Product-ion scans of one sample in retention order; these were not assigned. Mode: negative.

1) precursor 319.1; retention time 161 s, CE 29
[122.9,3%]
[138.0,100%]
[139.9,2%]
[182.0,42%]
[183.2,10%]
[184.1,70%]
[247.1,2%]
[257.1,6%]
[274.9,9%]
[301.1,8%]

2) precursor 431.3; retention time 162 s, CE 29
[142.9,3%]
[159.1,3%]
[160.9,29%]
[162.0,2%]
[179.0,3%]
[221.1,6%]
[262.9,2%]
[269.0,100%]
[270.2,9%]
[322.9,9%]

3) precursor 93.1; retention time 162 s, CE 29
[62.0,100%]
[71.9,66%]

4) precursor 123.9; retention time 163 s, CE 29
[59.8,3%]
[61.8,100%]
[79.6,75%]
[92.8,2%]
[103.9,5%]
[104.9,10%]
[105.9,3%]
[123.8,45%]

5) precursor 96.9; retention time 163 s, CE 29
[52.6,3%]
[66.9,1%]
[96.8,100%]

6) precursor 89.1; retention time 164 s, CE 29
[58.9,1%]
[75.9,1%]
[88.7,100%]

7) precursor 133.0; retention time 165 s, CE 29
[114.7,2%]
[132.8,100%]

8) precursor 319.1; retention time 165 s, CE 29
[122.8,3%]
[137.8,100%]
[181.8,35%]
[182.9,8%]
[184.0,69%]
[247.1,2%]
[257.2,4%]
[275.1,10%]
[301.1,7%]
[302.1,2%]

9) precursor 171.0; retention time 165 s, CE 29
[110.9,1%]
[123.1,1%]
[125.0,4%]
[126.9,9%]
[128.0,1%]
[151.9,3%]
[152.9,18%]
[153.9,16%]
[170.9,100%]

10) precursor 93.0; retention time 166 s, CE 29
[62.0,1%]
[71.9,1%]
[72.9,1%]
[92.8,100%]

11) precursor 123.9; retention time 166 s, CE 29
[61.8,100%]
[78.3,3%]
[79.6,74%]
[91.0,3%]
[91.8,2%]
[92.9,2%]
[103.8,6%]
[104.8,13%]
[105.8,4%]
[123.8,39%]

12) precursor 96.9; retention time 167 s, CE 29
[52.7,4%]
[96.7,100%]

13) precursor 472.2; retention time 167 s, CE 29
[228.1,3%]
[326.2,10%]
[357.4,3%]
[454.2,100%]
[455.2,3%]

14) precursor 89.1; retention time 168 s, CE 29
[87.8,27%]
[88.7,100%]

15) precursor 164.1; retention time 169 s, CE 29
[59.6,87%]
[120.9,9%]
[132.9,8%]
[134.9,12%]
[135.9,9%]
[137.0,9%]
[146.8,100%]
[147.8,9%]
[148.9,16%]
[164.0,93%]

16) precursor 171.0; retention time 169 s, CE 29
[125.0,3%]
[126.4,1%]
[127.0,5%]
[151.9,1%]
[153.0,9%]
[154.0,1%]
[171.0,100%]

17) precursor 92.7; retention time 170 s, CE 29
[60.9,1%]
[92.8,100%]

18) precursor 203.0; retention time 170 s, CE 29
[159.0,1%]
[170.9,100%]

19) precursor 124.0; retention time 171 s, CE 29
[59.8,4%]
[61.8,100%]
[79.7,88%]
[80.9,1%]
[90.9,1%]
[91.8,3%]
[103.8,5%]
[104.9,12%]
[105.8,2%]
[123.8,37%]

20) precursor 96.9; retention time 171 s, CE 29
[52.7,3%]
[96.8,100%]

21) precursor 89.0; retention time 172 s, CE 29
[58.9,1%]
[88.7,100%]

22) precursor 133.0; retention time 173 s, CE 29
[100.9,1%]
[114.1,1%]
[114.8,3%]
[133.0,100%]

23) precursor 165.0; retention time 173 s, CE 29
[73.8,8%]
[102.0,7%]
[120.9,10%]
[132.8,8%]
[135.8,7%]
[136.9,30%]
[146.9,100%]
[148.0,14%]
[149.0,14%]
[164.9,12%]

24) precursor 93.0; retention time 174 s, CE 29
[73.0,1%]
[91.0,1%]
[92.8,100%]

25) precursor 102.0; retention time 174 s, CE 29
[57.9,1%]
[72.9,1%]
[73.9,1%]
[75.0,1%]
[101.8,100%]

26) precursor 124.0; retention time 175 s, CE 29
[59.7,3%]
[61.8,100%]
[79.5,74%]
[91.8,2%]
[92.8,1%]
[96.8,2%]
[103.9,3%]
[104.8,10%]
[105.9,1%]
[123.9,48%]

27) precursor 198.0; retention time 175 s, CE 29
[71.8,2%]
[180.8,100%]
[182.0,2%]
[197.8,2%]

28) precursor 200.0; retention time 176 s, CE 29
[71.8,2%]
[180.9,1%]
[181.9,27%]
[182.9,100%]
[183.9,1%]
[199.9,3%]

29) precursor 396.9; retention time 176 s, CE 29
[181.1,2%]
[197.9,100%]

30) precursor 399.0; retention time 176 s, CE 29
[181.0,1%]
[198.0,100%]
[199.0,45%]
[200.0,57%]

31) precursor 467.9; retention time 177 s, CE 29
[181.0,11%]
[198.0,100%]

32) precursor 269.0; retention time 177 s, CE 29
[84.9,1%]
[96.9,1%]
[100.8,9%]
[112.9,6%]
[125.0,1%]
[142.9,4%]
[158.9,6%]
[160.8,100%]

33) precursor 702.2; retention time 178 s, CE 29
[487.2,30%]
[519.3,43%]
[520.4,5%]
[626.3,74%]
[627.4,14%]
[658.4,6%]
[670.3,100%]
[671.3,18%]
[684.3,37%]
[685.3,7%]

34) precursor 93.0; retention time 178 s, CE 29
[72.9,1%]
[73.9,1%]
[92.8,100%]

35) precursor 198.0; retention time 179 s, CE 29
[71.8,2%]
[180.9,100%]
[181.9,9%]
[197.9,1%]

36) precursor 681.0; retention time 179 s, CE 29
[357.2,9%]
[519.1,100%]

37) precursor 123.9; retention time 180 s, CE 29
[59.8,3%]
[61.7,100%]
[79.6,90%]
[90.9,1%]
[91.8,3%]
[92.8,2%]
[103.8,5%]
[104.8,9%]
[105.9,2%]
[123.8,51%]

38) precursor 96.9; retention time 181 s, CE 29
[52.7,3%]
[96.7,100%]

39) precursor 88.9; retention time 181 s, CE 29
[59.0,1%]
[88.7,100%]

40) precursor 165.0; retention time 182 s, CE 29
[73.7,6%]
[74.9,10%]
[101.9,8%]
[120.8,12%]
[135.9,7%]
[136.9,33%]
[146.9,100%]
[148.0,11%]
[148.8,19%]
[164.9,12%]

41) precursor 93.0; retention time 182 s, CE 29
[61.0,1%]
[92.8,100%]

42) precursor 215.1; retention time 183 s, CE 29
[127.9,4%]
[171.0,2%]
[197.0,100%]
[198.0,5%]

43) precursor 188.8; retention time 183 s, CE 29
[144.8,100%]

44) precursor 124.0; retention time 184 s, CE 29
[59.7,5%]
[61.0,5%]
[61.8,100%]
[79.0,16%]
[79.8,75%]
[90.6,4%]
[91.8,4%]
[104.0,6%]
[104.9,14%]
[123.8,52%]

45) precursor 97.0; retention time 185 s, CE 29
[52.7,2%]
[67.0,1%]
[96.6,100%]

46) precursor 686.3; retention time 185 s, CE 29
[609.4,2%]
[610.4,5%]
[611.5,1%]
[654.3,100%]
[655.3,19%]

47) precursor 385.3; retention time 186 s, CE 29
[112.9,5%]
[142.8,2%]
[153.0,89%]
[158.9,5%]
[160.9,44%]
[179.0,3%]
[204.9,98%]
[222.9,100%]
[248.9,2%]
[265.2,2%]

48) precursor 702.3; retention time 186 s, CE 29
[487.3,32%]
[519.3,29%]
[520.4,4%]
[626.4,100%]
[627.4,10%]
[658.4,4%]
[670.3,86%]
[671.3,14%]
[684.3,36%]
[685.4,6%]

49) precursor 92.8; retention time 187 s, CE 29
[72.0,1%]
[92.8,100%]

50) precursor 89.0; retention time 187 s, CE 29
[74.9,1%]
[75.9,1%]
[88.7,100%]

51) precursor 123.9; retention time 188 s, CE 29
[59.7,4%]
[61.7,100%]
[79.5,78%]
[90.7,2%]
[91.9,2%]
[92.8,1%]
[103.9,4%]
[104.8,15%]
[123.8,43%]

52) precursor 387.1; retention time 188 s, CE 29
[118.9,5%]
[130.7,3%]
[143.0,8%]
[158.9,7%]
[160.9,100%]
[178.9,51%]
[189.1,3%]
[207.0,51%]
[224.9,41%]
[369.0,4%]

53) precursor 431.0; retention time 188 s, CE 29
[161.1,5%]
[251.1,10%]
[269.1,14%]
[317.1,4%]
[358.9,5%]
[385.1,7%]
[386.7,33%]
[387.3,100%]
[413.3,15%]
[431.2,5%]

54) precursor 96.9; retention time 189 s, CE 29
[52.8,3%]
[94.1,1%]
[96.7,100%]

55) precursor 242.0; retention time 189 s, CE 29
[224.9,100%]
[225.9,7%]

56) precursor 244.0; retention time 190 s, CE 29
[225.8,10%]
[226.8,100%]
[227.8,8%]

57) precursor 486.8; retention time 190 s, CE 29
[224.9,5%]
[227.1,3%]
[242.0,100%]
[243.1,13%]
[243.9,80%]

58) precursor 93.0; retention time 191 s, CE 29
[61.1,1%]
[92.8,100%]

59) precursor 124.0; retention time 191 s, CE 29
[59.9,4%]
[60.7,3%]
[61.7,100%]
[79.5,81%]
[90.8,4%]
[92.0,3%]
[94.9,4%]
[103.9,4%]
[104.8,17%]
[123.9,46%]

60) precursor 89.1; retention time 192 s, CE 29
[87.8,22%]
[88.8,100%]

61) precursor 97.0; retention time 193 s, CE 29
[52.7,3%]
[96.8,100%]

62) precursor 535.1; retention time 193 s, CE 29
[435.2,2%]
[503.3,100%]
[504.3,5%]
[517.3,8%]

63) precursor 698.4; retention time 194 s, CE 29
[666.3,100%]
[667.3,34%]

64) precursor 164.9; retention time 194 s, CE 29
[73.7,9%]
[74.8,8%]
[120.9,12%]
[132.9,9%]
[136.1,13%]
[136.8,36%]
[147.0,100%]
[147.9,10%]
[148.9,18%]
[164.9,13%]

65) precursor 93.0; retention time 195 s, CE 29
[92.0,10%]
[92.9,100%]

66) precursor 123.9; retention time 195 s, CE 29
[59.9,3%]
[61.7,100%]
[79.1,31%]
[79.9,59%]
[90.7,2%]
[91.8,3%]
[104.2,6%]
[105.0,7%]
[105.9,2%]
[123.8,51%]

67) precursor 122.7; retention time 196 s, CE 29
[59.8,6%]
[77.8,4%]
[90.9,2%]
[94.0,1%]
[103.9,2%]
[104.8,5%]
[108.0,1%]
[122.8,100%]

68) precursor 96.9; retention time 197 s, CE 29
[52.7,3%]
[96.7,100%]

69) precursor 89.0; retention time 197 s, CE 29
[87.7,23%]
[88.7,100%]

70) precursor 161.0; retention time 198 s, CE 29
[72.8,22%]
[88.8,10%]
[100.8,17%]
[112.9,17%]
[116.7,100%]
[129.8,10%]
[130.9,32%]
[133.0,26%]
[142.8,12%]
[161.0,13%]

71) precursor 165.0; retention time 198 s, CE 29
[100.9,6%]
[101.9,7%]
[120.9,10%]
[132.9,8%]
[135.9,8%]
[136.8,30%]
[146.9,100%]
[148.0,10%]
[148.9,17%]
[165.0,10%]

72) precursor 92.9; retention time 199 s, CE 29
[72.9,1%]
[92.7,100%]

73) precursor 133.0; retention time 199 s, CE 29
[88.9,1%]
[100.7,1%]
[114.8,5%]
[133.0,100%]

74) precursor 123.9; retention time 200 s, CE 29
[59.8,3%]
[61.8,100%]
[77.8,1%]
[79.6,86%]
[90.6,2%]
[91.8,2%]
[104.1,3%]
[104.9,13%]
[105.8,2%]
[123.9,47%]

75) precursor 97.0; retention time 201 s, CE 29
[52.7,2%]
[96.8,100%]

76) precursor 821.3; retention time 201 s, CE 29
[666.3,3%]
[698.4,100%]
[789.4,3%]
[803.4,1%]

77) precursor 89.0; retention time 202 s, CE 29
[87.9,25%]
[88.9,100%]

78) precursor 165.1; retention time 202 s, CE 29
[73.8,7%]
[92.8,7%]
[100.8,9%]
[120.8,12%]
[133.0,12%]
[137.0,40%]
[146.9,100%]
[148.0,8%]
[148.8,18%]
[164.9,15%]

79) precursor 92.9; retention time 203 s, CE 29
[91.9,9%]
[92.8,100%]

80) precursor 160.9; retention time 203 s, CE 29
[72.7,16%]
[88.9,10%]
[100.7,18%]
[112.8,13%]
[114.8,8%]
[116.1,9%]
[116.8,100%]
[130.9,36%]
[132.9,35%]
[160.9,13%]

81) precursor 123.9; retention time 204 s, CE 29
[59.7,4%]
[61.7,100%]
[79.6,79%]
[90.7,1%]
[91.8,1%]
[103.8,5%]
[104.8,11%]
[105.9,2%]
[123.9,43%]

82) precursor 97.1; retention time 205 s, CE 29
[52.8,3%]
[96.7,100%]

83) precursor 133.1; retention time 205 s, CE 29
[114.9,4%]
[132.9,100%]

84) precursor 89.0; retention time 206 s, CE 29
[87.7,23%]
[88.7,100%]

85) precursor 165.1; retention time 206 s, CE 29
[73.9,9%]
[92.9,9%]
[120.9,12%]
[133.0,9%]
[136.0,12%]
[136.8,47%]
[146.9,100%]
[147.9,11%]
[148.9,22%]
[165.0,30%]

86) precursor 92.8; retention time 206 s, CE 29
[73.0,1%]
[90.9,1%]
[92.7,100%]

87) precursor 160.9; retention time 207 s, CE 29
[58.7,7%]
[72.8,19%]
[88.8,12%]
[96.9,11%]
[100.9,15%]
[112.8,16%]
[116.9,100%]
[130.9,31%]
[132.8,31%]
[161.0,20%]

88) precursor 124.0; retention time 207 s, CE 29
[59.7,5%]
[61.7,100%]
[79.6,75%]
[90.7,2%]
[91.9,4%]
[93.0,2%]
[103.8,2%]
[104.8,9%]
[105.9,1%]
[123.9,52%]

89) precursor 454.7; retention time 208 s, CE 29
[242.9,12%]
[278.9,11%]
[332.9,7%]
[393.8,13%]
[395.3,100%]
[410.6,9%]
[411.3,10%]
[419.5,8%]
[436.2,12%]
[439.5,8%]

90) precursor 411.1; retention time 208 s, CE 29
[130.9,5%]
[142.9,10%]
[147.0,2%]
[148.7,18%]
[160.9,62%]
[189.1,8%]
[202.9,7%]
[220.8,100%]
[351.0,1%]
[393.4,3%]

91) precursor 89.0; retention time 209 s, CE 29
[87.9,27%]
[88.8,100%]

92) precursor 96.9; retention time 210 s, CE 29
[52.7,2%]
[96.7,100%]

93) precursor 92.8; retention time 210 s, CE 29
[72.9,1%]
[73.9,1%]
[92.8,100%]

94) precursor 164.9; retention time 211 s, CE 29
[73.8,9%]
[101.9,8%]
[120.9,10%]
[132.9,9%]
[136.1,15%]
[136.9,33%]
[147.0,100%]
[147.9,9%]
[148.9,19%]
[164.9,16%]

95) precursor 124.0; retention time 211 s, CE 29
[59.8,7%]
[61.8,100%]
[79.2,20%]
[79.8,63%]
[91.7,2%]
[92.6,2%]
[104.0,3%]
[105.0,9%]
[106.0,3%]
[123.8,55%]

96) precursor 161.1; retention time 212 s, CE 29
[72.7,16%]
[88.7,16%]
[100.8,19%]
[112.8,17%]
[114.8,15%]
[116.8,100%]
[130.9,40%]
[132.8,43%]
[143.0,17%]
[161.0,27%]

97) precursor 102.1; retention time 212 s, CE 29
[88.9,1%]
[99.0,1%]
[101.8,100%]

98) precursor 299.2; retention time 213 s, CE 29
[142.9,30%]
[149.0,25%]
[164.9,19%]
[180.9,28%]
[182.9,87%]
[193.1,17%]
[201.0,100%]
[219.1,28%]
[263.1,65%]
[281.2,40%]

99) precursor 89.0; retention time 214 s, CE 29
[86.9,1%]
[88.8,100%]

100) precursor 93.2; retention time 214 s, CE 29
[59.9,100%]

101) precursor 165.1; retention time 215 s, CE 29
[73.8,9%]
[101.8,10%]
[120.8,11%]
[132.9,12%]
[136.1,16%]
[137.0,28%]
[146.9,100%]
[147.8,10%]
[148.9,21%]
[164.9,15%]

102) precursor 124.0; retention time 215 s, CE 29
[59.7,6%]
[61.7,100%]
[79.1,17%]
[79.7,79%]
[80.7,3%]
[90.6,4%]
[96.8,2%]
[103.8,2%]
[104.9,17%]
[123.8,83%]

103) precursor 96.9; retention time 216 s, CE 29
[52.7,4%]
[96.7,100%]

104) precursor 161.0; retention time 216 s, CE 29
[72.7,24%]
[88.8,12%]
[100.8,30%]
[112.9,24%]
[114.7,9%]
[116.7,100%]
[130.8,40%]
[132.8,31%]
[142.9,14%]
[161.0,25%]

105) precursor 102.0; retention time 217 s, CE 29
[56.8,1%]
[58.9,1%]
[72.9,1%]
[73.9,1%]
[75.0,1%]
[101.8,100%]

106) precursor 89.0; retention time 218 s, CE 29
[87.9,29%]
[88.8,100%]

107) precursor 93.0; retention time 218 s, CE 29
[71.9,1%]
[92.7,100%]

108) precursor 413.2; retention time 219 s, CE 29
[353.3,100%]
[371.2,2%]

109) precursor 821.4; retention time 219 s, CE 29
[517.3,4%]
[666.3,4%]
[686.4,1%]
[698.4,100%]
[789.4,17%]
[790.4,3%]
[803.4,6%]

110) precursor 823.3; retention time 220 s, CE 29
[666.4,2%]
[667.4,2%]
[698.4,100%]
[699.3,44%]
[700.4,5%]
[789.4,7%]
[790.4,3%]
[803.4,5%]
[804.4,3%]

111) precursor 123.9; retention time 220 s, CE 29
[59.0,4%]
[59.8,5%]
[61.7,91%]
[79.7,76%]
[90.8,5%]
[97.0,3%]
[103.7,3%]
[104.9,12%]
[105.9,2%]
[123.8,100%]

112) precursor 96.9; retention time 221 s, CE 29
[52.6,3%]
[96.8,100%]

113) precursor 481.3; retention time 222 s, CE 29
[173.0,10%]
[307.1,13%]
[308.2,2%]
[449.3,100%]
[450.3,18%]

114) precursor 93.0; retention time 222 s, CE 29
[72.9,1%]
[92.8,100%]

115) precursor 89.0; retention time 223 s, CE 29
[87.8,22%]
[88.8,100%]

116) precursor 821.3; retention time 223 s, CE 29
[666.3,4%]
[698.4,100%]
[699.4,6%]
[771.4,5%]
[789.4,3%]
[803.4,34%]
[804.5,3%]

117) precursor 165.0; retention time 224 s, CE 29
[73.7,12%]
[74.8,8%]
[121.0,11%]
[132.8,15%]
[135.9,11%]
[136.9,38%]
[146.9,100%]
[148.0,14%]
[148.9,19%]
[165.0,19%]

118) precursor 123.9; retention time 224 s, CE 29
[59.5,7%]
[61.8,100%]
[79.6,71%]
[90.7,7%]
[91.6,3%]
[92.9,3%]
[103.9,4%]
[104.8,9%]
[105.9,4%]
[123.9,71%]

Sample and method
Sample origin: Nicotiana tabacum
Method: LC-MS negative ion mode, Thermo LTQ
Material: leaf
Strain: White Burley
Project: M-CMV infected Nicotiana tabacum
Accession: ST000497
